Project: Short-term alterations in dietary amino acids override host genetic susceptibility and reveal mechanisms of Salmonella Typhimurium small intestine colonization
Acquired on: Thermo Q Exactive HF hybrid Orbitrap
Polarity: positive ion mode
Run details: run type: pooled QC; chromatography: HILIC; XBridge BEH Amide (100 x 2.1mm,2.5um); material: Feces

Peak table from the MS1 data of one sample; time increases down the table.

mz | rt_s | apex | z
398.178 | 565 | 6.6e5 | -
496.225 | 566 | 4.4e5 | 1
375.224 | 566 | 1.0e6 | 1
378.114 | 566 | 4.7e5 | -
422.757 | 566 | 2.2e6 | 2
350.119 | 566 | 1.0e6 | 1
406.212 | 566 | 8.1e5 | -
515.319 | 566 | 6.5e5 | 1
475.738 | 567 | 5.0e5 | -
408.209 | 567 | 5.4e5 | -
403.194 | 568 | 6.1e5 | -
301.187 | 568 | 3.4e6 | 1
262.103 | 568 | 2.3e6 | 1
116.071 | 569 | 2.6e6 | 1
133.097 | 569 | 3.0e6 | -
461.272 | 569 | 1.1e6 | 1
115.087 | 569 | 6.0e5 | -
285.119 | 570 | 3.3e6 | -
521.239 | 570 | 1.0e6 | -
74.096 | 570 | 3.3e6 | -
432.245 | 570 | 4.1e5 | 1
651.282 | 570 | 1.3e6 | -
299.135 | 570 | 1.1e6 | 1
374.215 | 570 | 7.3e5 | -
221.077 | 570 | 3.1e6 | 1
345.213 | 570 | 1.8e6 | 1
479.605 | 570 | 6.3e5 | 3
391.146 | 570 | 5.3e5 | 1
546.325 | 570 | 5.2e5 | 1
465.209 | 570 | 4.4e5 | -
496.251 | 570 | 4.2e5 | -
85.029 | 571 | 9.3e5 | -
557.293 | 571 | 7.3e5 | 2
317.193 | 571 | 1.1e6 | -
298.151 | 571 | 6.6e5 | -
274.140 | 571 | 2.0e6 | -
718.904 | 571 | 6.6e5 | 2
329.193 | 571 | 5.2e5 | 1
664.362 | 571 | 4.2e5 | -
247.154 | 571 | 4.2e5 | -
725.246 | 571 | 7.3e5 | 1
373.219 | 571 | 4.9e5 | -
203.103 | 571 | 4.3e5 | -
434.237 | 571 | 4.3e5 | 2
431.261 | 572 | 1.0e6 | 1
416.214 | 572 | 1.3e6 | 1
404.250 | 572 | 4.5e5 | -
387.198 | 572 | 6.2e5 | -
487.287 | 572 | 5.7e5 | 1
222.656 | 572 | 4.5e5 | -
506.180 | 572 | 1.1e6 | -
163.060 | 573 | 2.6e6 | -
85.029 | 573 | 2.4e6 | 1
97.029 | 573 | 2.0e6 | 1
127.039 | 573 | 1.4e6 | 1
454.241 | 573 | 9.6e5 | 1
360.150 | 573 | 2.0e6 | -
361.208 | 573 | 1.5e6 | 1
359.204 | 573 | 1.2e6 | 1
385.219 | 573 | 7.6e5 | 1
376.146 | 573 | 4.1e5 | -
310.113 | 573 | 7.0e5 | -
289.092 | 573 | 4.2e5 | -
367.172 | 574 | 5.8e5 | -
838.391 | 574 | 4.5e5 | -
1026.371 | 574 | 3.1e6 | 1
247.140 | 574 | 2.0e6 | 1
356.156 | 574 | 1.3e6 | 1
145.050 | 574 | 1.2e6 | -
389.214 | 574 | 1.1e6 | 1
326.116 | 574 | 9.5e5 | -
487.166 | 574 | 8.6e5 | -
193.113 | 574 | 6.4e5 | 2
130.549 | 574 | 6.3e5 | -
444.171 | 574 | 4.9e5 | -
296.098 | 574 | 3.7e6 | -
406.146 | 574 | 1.9e6 | 1
278.087 | 574 | 1.9e6 | 1
476.271 | 574 | 1.1e6 | 1
528.162 | 574 | 7.6e5 | -
328.139 | 574 | 5.7e5 | -
475.288 | 574 | 5.4e5 | -
726.266 | 574 | 4.4e5 | 1
260.053 | 574 | 7.1e5 | -
837.889 | 574 | 4.7e5 | 1
278.123 | 575 | 8.4e5 | 1
280.139 | 575 | 5.6e5 | -
340.161 | 575 | 6.5e5 | 1
184.073 | 575 | 1.4e6 | -
282.118 | 575 | 8.2e5 | -
146.129 | 575 | 6.2e5 | -
85.029 | 575 | 1.9e6 | -
297.101 | 575 | 4.9e5 | 1
522.179 | 575 | 4.6e5 | -
435.228 | 576 | 2.2e6 | -
458.199 | 576 | 6.7e5 | 1
695.359 | 576 | 6.4e5 | -
397.256 | 576 | 5.4e5 | 1
462.287 | 576 | 1.8e6 | 2
341.157 | 576 | 9.9e5 | 1
416.250 | 576 | 5.4e5 | 1
383.204 | 576 | 4.4e5 | 1
365.182 | 577 | 4.8e5 | -
289.187 | 577 | 3.0e6 | 1
438.235 | 577 | 6.0e5 | -
408.234 | 577 | 5.5e5 | -
402.235 | 577 | 4.6e5 | 1
400.230 | 577 | 4.5e5 | -
685.375 | 578 | 6.6e5 | 2
586.289 | 578 | 3.4e6 | 2
386.214 | 578 | 1.0e6 | 1
303.177 | 578 | 9.5e5 | -
700.326 | 578 | 7.3e5 | 1
381.188 | 578 | 5.7e5 | 1
415.242 | 578 | 4.8e5 | -
333.213 | 578 | 3.5e6 | 1
462.256 | 578 | 6.3e5 | -
431.236 | 578 | 5.7e5 | 1
445.277 | 578 | 4.3e5 | 1
319.125 | 579 | 8.1e5 | -
475.251 | 580 | 4.6e5 | -
360.224 | 580 | 8.8e5 | -
417.245 | 580 | 5.5e5 | -
257.124 | 580 | 1.8e6 | 1
359.192 | 580 | 4.8e5 | 1
835.891 | 581 | 1.0e6 | 1
437.133 | 581 | 5.4e5 | -
347.192 | 581 | 4.6e5 | -
74.096 | 581 | 3.3e6 | -
574.332 | 581 | 4.4e5 | 2
836.393 | 581 | 9.5e5 | -
378.248 | 581 | 8.6e5 | 2
219.134 | 582 | 1.4e6 | 1
377.130 | 582 | 5.2e5 | 1
342.139 | 582 | 2.2e6 | 1
331.197 | 582 | 1.6e6 | 1
375.198 | 582 | 1.0e6 | -
711.402 | 582 | 4.2e5 | 3
517.273 | 583 | 4.6e5 | 1
346.208 | 583 | 1.4e6 | 1
275.171 | 583 | 1.4e6 | -
415.224 | 584 | 5.0e5 | -
248.088 | 584 | 2.3e6 | 1
222.656 | 584 | 1.6e6 | 2
314.171 | 585 | 7.0e5 | 1
397.256 | 586 | 7.3e5 | -
344.181 | 587 | 6.0e5 | -
257.179 | 587 | 5.3e5 | -
358.208 | 587 | 3.5e6 | 1
522.814 | 587 | 1.6e6 | 2
416.225 | 587 | 1.3e6 | 1
271.104 | 587 | 5.3e5 | -
448.240 | 587 | 6.0e5 | 1
447.256 | 587 | 4.4e5 | 1
286.140 | 588 | 2.1e6 | 1
685.259 | 589 | 4.7e5 | -
399.144 | 589 | 1.5e6 | 1
359.204 | 589 | 9.2e5 | 1
456.743 | 589 | 7.7e5 | 2
474.267 | 589 | 8.5e5 | 1
319.197 | 590 | 1.6e6 | 1
285.119 | 590 | 1.2e6 | 1
422.276 | 590 | 6.0e5 | 1
755.310 | 590 | 4.8e5 | 2
347.192 | 591 | 1.4e6 | -
479.788 | 591 | 5.5e5 | 2
487.360 | 591 | 5.5e5 | 1
74.096 | 591 | 3.3e6 | -
333.188 | 592 | 7.9e5 | 1
118.086 | 592 | 8.3e5 | -
337.160 | 592 | 6.1e5 | -
388.292 | 592 | 4.6e5 | 1
684.255 | 593 | 1.6e6 | -
472.166 | 593 | 5.7e5 | -
303.177 | 593 | 1.6e6 | 1
270.120 | 594 | 2.7e6 | 1
314.146 | 594 | 8.9e5 | 1
386.167 | 594 | 5.9e5 | -
433.740 | 595 | 5.3e5 | 2
388.219 | 595 | 4.1e5 | 1
434.261 | 595 | 4.1e5 | 1
319.161 | 595 | 3.1e6 | 1
517.275 | 595 | 1.1e6 | 2
74.096 | 596 | 3.3e6 | -
332.193 | 596 | 3.1e6 | -
300.119 | 596 | 4.3e5 | -
663.380 | 596 | 9.8e5 | 2
405.209 | 597 | 4.4e5 | -
535.293 | 597 | 7.3e5 | 2
258.174 | 597 | 7.0e5 | 2
344.181 | 597 | 4.8e5 | -
333.196 | 597 | 4.6e5 | -
376.146 | 597 | 5.6e5 | 1
361.183 | 597 | 8.6e5 | -
365.105 | 597 | 6.2e5 | 1
343.123 | 598 | 1.3e6 | 1
335.156 | 598 | 4.4e5 | -
285.119 | 598 | 1.1e6 | -
337.159 | 598 | 9.0e5 | -
346.208 | 598 | 7.1e5 | 1
910.441 | 599 | 6.4e5 | 2
243.109 | 599 | 1.7e6 | 1
333.177 | 599 | 7.8e5 | 1
376.219 | 599 | 4.6e5 | -
84.292 | 600 | 4.2e5 | -
519.192 | 600 | 1.9e6 | 1
338.169 | 600 | 1.8e6 | -
205.118 | 600 | 1.3e6 | 1
74.096 | 600 | 3.2e6 | -
84.292 | 600 | 8.4e5 | -
563.796 | 600 | 5.2e5 | 1
536.219 | 601 | 2.0e6 | 1
130.098 | 601 | 4.6e5 | -
305.182 | 601 | 1.7e6 | 1
271.104 | 602 | 1.5e6 | 1
267.156 | 602 | 4.2e5 | 1
289.162 | 602 | 3.7e6 | 1
303.177 | 602 | 1.4e6 | -
349.208 | 602 | 5.1e5 | -
488.258 | 603 | 8.0e5 | 1
244.171 | 603 | 5.3e5 | -
265.176 | 603 | 2.9e6 | -
351.164 | 604 | 4.5e5 | -
487.335 | 604 | 4.1e5 | 1
74.096 | 604 | 3.3e6 | -
388.292 | 604 | 2.2e6 | 1
360.199 | 604 | 1.7e6 | 1
377.203 | 604 | 7.6e5 | -
390.209 | 604 | 5.5e5 | -
194.650 | 605 | 8.3e5 | 2
337.162 | 606 | 7.5e5 | -
359.229 | 606 | 6.3e5 | -
74.096 | 607 | 3.3e6 | -
684.255 | 607 | 2.7e6 | 1
543.270 | 607 | 7.8e5 | 2
362.203 | 607 | 6.6e5 | -
689.211 | 607 | 4.4e5 | 1
391.193 | 607 | 4.4e5 | -
360.176 | 607 | 5.3e5 | -
234.145 | 608 | 3.5e6 | -
401.061 | 608 | 2.1e6 | 1
347.167 | 608 | 5.8e5 | 1
74.096 | 609 | 3.2e6 | -
838.405 | 610 | 5.6e5 | 2
376.219 | 610 | 4.8e5 | 1
539.330 | 610 | 1.3e6 | 1
319.172 | 610 | 6.4e5 | 1
404.214 | 610 | 6.1e5 | 1
252.163 | 610 | 5.4e5 | -
310.163 | 611 | 5.2e5 | -
389.214 | 611 | 1.1e6 | 1
291.155 | 611 | 2.1e6 | -
311.169 | 612 | 9.9e5 | -
118.086 | 612 | 8.2e5 | -
84.081 | 612 | 4.9e5 | -
77.290 | 612 | 5.5e5 | -
534.288 | 612 | 4.6e5 | -
497.769 | 612 | 4.4e5 | 1
438.725 | 612 | 4.3e5 | 1
224.176 | 612 | 4.1e5 | -
617.325 | 613 | 5.1e5 | 1
289.162 | 613 | 9.3e5 | 1
595.325 | 613 | 9.7e5 | 1
273.144 | 613 | 7.6e5 | -
494.733 | 613 | 4.8e5 | 1
332.193 | 614 | 1.8e6 | 1
595.826 | 614 | 5.7e5 | -
331.147 | 614 | 6.9e5 | 1
393.721 | 614 | 4.6e5 | 1
604.305 | 615 | 4.9e5 | 1
383.240 | 615 | 6.5e5 | -
309.157 | 615 | 6.0e5 | -
310.163 | 615 | 4.7e5 | -
328.125 | 615 | 4.4e5 | 1
74.096 | 615 | 3.1e6 | -
309.155 | 615 | 6.0e5 | -
279.677 | 616 | 1.0e6 | 2
241.031 | 616 | 8.0e5 | -
447.220 | 616 | 5.3e5 | -
411.246 | 617 | 7.1e5 | -
390.209 | 617 | 4.1e5 | 1
376.219 | 617 | 6.9e5 | 1
308.182 | 617 | 1.2e6 | 1
572.242 | 617 | 1.2e6 | 1
319.161 | 618 | 1.7e6 | -
291.166 | 618 | 1.6e6 | -
118.086 | 618 | 7.7e5 | -
390.198 | 618 | 6.6e5 | 1
363.187 | 618 | 1.2e6 | 1
335.192 | 619 | 9.2e5 | 1
475.226 | 619 | 5.6e5 | 1
316.684 | 619 | 4.6e5 | -
310.163 | 619 | 4.3e5 | -
118.086 | 619 | 7.5e5 | -
846.308 | 619 | 5.6e5 | -
298.187 | 620 | 5.4e5 | 1
153.033 | 620 | 7.4e5 | -
155.030 | 620 | 5.5e5 | -
851.265 | 620 | 4.4e5 | 1
169.046 | 621 | 2.7e6 | -
130.017 | 622 | 9.3e5 | -
74.096 | 622 | 3.1e6 | -
318.177 | 622 | 6.8e5 | 1
74.096 | 622 | 2.7e6 | -
130.017 | 622 | 1.2e6 | -
109.025 | 622 | 5.4e5 | -
132.014 | 623 | 5.7e5 | -
351.206 | 623 | 5.1e5 | 2
123.040 | 623 | 2.3e6 | -
423.955 | 623 | 5.3e5 | -
689.197 | 623 | 4.6e5 | 1
684.255 | 623 | 1.6e6 | -
82.014 | 623 | 1.2e6 | -
123.040 | 624 | 2.8e6 | 1
685.259 | 624 | 4.6e5 | -
109.025 | 625 | 5.7e5 | -
83.038 | 625 | 4.3e5 | -
123.040 | 626 | 2.5e6 | -
82.538 | 627 | 2.9e6 | -
111.011 | 627 | 3.6e6 | -
204.995 | 627 | 5.4e5 | -
132.014 | 627 | 5.8e5 | -
337.969 | 627 | 1.8e6 | 1
73.532 | 627 | 1.2e6 | -
244.024 | 627 | 6.3e5 | -
170.047 | 627 | 5.7e5 | 1
242.000 | 628 | 3.3e6 | 1
157.028 | 628 | 7.7e5 | -
171.043 | 628 | 6.3e5 | -
182.962 | 628 | 6.1e5 | -
124.041 | 628 | 4.2e5 | -
333.132 | 628 | 4.2e5 | -
316.977 | 628 | 1.7e6 | -
204.995 | 628 | 7.0e5 | -
111.009 | 628 | 3.6e6 | 1
114.004 | 628 | 3.3e6 | 1
123.040 | 628 | 2.9e6 | 1
94.045 | 628 | 1.6e6 | -
82.014 | 628 | 1.4e6 | -
339.967 | 628 | 7.5e5 | -
221.008 | 628 | 6.8e5 | 1
283.026 | 628 | 6.3e5 | 1
83.536 | 628 | 4.7e5 | -
206.992 | 628 | 4.2e5 | 1
331.135 | 628 | 2.8e6 | -
111.012 | 628 | 8.8e5 | -
445.115 | 628 | 5.9e5 | 1
146.030 | 628 | 5.7e5 | 1
192.062 | 629 | 7.2e5 | -
118.086 | 629 | 7.1e5 | -
347.167 | 629 | 5.5e5 | 1
378.996 | 629 | 5.3e5 | -
318.975 | 629 | 4.8e5 | 1
309.974 | 629 | 4.3e5 | -
94.045 | 629 | 1.6e6 | -
203.998 | 629 | 6.5e5 | -
355.980 | 629 | 5.7e5 | -
116.001 | 629 | 5.1e5 | -
161.971 | 629 | 5.1e5 | 1
153.039 | 629 | 5.0e5 | -
156.031 | 629 | 6.3e5 | -
319.161 | 630 | 4.5e5 | 1
146.030 | 630 | 4.3e5 | -
522.203 | 630 | 9.9e5 | 1
73.532 | 631 | 8.5e5 | -
94.045 | 631 | 1.1e6 | -
616.318 | 632 | 6.5e5 | 2
152.036 | 632 | 3.6e6 | -
252.163 | 632 | 6.2e5 | 2
118.086 | 633 | 7.9e5 | -
310.163 | 633 | 5.0e5 | -
309.155 | 634 | 6.5e5 | -
77.290 | 635 | 6.8e5 | -
309.174 | 635 | 7.8e5 | -
310.163 | 635 | 7.5e5 | -
348.188 | 635 | 5.9e5 | 1
74.096 | 636 | 2.9e6 | -
128.019 | 636 | 1.0e6 | -
310.163 | 637 | 8.9e5 | -
990.001 | 637 | 4.9e5 | 2
74.096 | 637 | 3.1e6 | -
151.035 | 637 | 3.0e6 | -
291.155 | 637 | 2.0e6 | -
77.290 | 637 | 9.0e5 | -
349.171 | 637 | 4.3e5 | -
331.147 | 638 | 1.2e6 | -
218.186 | 638 | 8.8e5 | 1
118.086 | 638 | 8.6e5 | -
310.163 | 638 | 8.4e5 | -
311.169 | 638 | 1.6e6 | -
273.144 | 638 | 1.5e6 | -
617.324 | 638 | 5.0e5 | 1
365.209 | 638 | 4.8e5 | -
846.308 | 638 | 5.8e5 | 1
293.135 | 639 | 1.9e6 | 1
151.035 | 639 | 1.6e6 | -
479.290 | 639 | 1.9e6 | 2
353.218 | 640 | 1.2e6 | 1
584.801 | 641 | 1.2e6 | 2
118.086 | 641 | 7.8e5 | -
